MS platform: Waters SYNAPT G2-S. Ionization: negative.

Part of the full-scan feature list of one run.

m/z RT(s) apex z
135.970 612 3.0e2 -
547.011 613 4.9e2 -
168.988 613 3.2e2 -
171.956 613 2.3e2 -
194.902 613 2.3e2 -
238.833 615 4.0e2 -
347.182 615 3.8e2 -
204.980 615 3.4e2 -
369.169 617 2.9e3 1
183.949 617 4.7e2 -
141.939 617 2.5e2 -
487.230 618 1.4e3 -
263.056 618 6.0e2 -
353.139 618 4.4e2 1
395.186 619 4.0e2 -
182.949 620 3.0e3 -
197.948 620 4.4e2 -
180.955 621 3.7e2 -
199.849 621 3.5e2 -
191.949 622 3.2e2 -
437.214 623 4.5e2 -
201.857 623 3.5e2 -
141.923 623 3.2e2 -
218.985 624 2.8e2 -
776.540 624 2.4e2 -
435.201 625 3.0e2 -
488.233 626 4.8e2 -
556.997 626 3.6e2 -
140.939 628 1.6e3 -
100.933 628 8.4e2 -
283.107 628 5.3e2 -
409.228 628 4.3e2 -
149.993 628 2.4e2 -
144.922 629 5.6e2 -
327.123 629 3.4e2 -
423.183 631 3.4e2 -
251.128 632 2.7e2 -
320.932 632 2.4e2 -
109.933 634 3.6e2 -
776.547 634 3.3e2 1
509.211 635 3.2e2 -
125.928 636 5.0e2 -
838.574 636 4.4e2 -
433.225 636 3.1e2 -
381.187 637 7.8e2 -
283.261 639 1.5e3 -
409.199 639 9.7e2 -
381.192 639 9.0e2 -
410.205 639 4.5e2 -
562.981 639 3.6e2 -
280.971 639 3.2e2 -
178.050 639 2.4e2 -
837.568 640 1.1e3 -
216.852 640 3.4e2 -
168.000 640 2.6e2 -
200.985 642 5.3e2 -
836.566 643 2.3e3 -
862.580 643 6.0e2 -
541.017 643 4.2e2 -
125.928 643 3.9e2 -
874.597 644 3.1e2 1
904.548 644 2.7e2 1
118.925 644 2.4e2 -
193.086 645 2.4e2 -
124.944 646 2.7e2 -
467.276 647 6.0e2 1
279.160 648 3.4e2 -
309.098 650 5.7e2 -
365.068 650 3.4e2 -
863.585 650 2.8e2 -
371.156 651 4.1e2 -
331.188 652 3.2e3 1
333.132 652 1.4e3 -
349.105 652 3.7e2 -
191.950 652 2.5e2 -
387.130 652 2.5e2 -
526.035 653 2.8e2 -
667.506 653 2.5e2 -
180.953 655 2.4e2 -
421.221 656 2.4e2 -
547.013 661 3.3e2 -
353.138 662 3.8e2 -
397.200 663 3.2e2 -
248.958 664 3.2e2 -
307.155 664 2.6e2 -
400.995 668 2.4e2 -
529.059 669 2.4e2 -
377.156 670 5.9e2 -
279.161 673 3.0e3 -
280.164 676 6.2e2 -
151.011 676 3.0e2 -
571.286 676 2.6e2 -
339.197 677 4.1e2 -
307.191 680 3.9e2 -
297.150 683 3.4e3 1
135.970 683 3.2e2 -
180.971 683 2.8e2 -
422.977 685 3.6e2 -
421.184 685 2.8e2 -
356.156 685 2.7e2 -
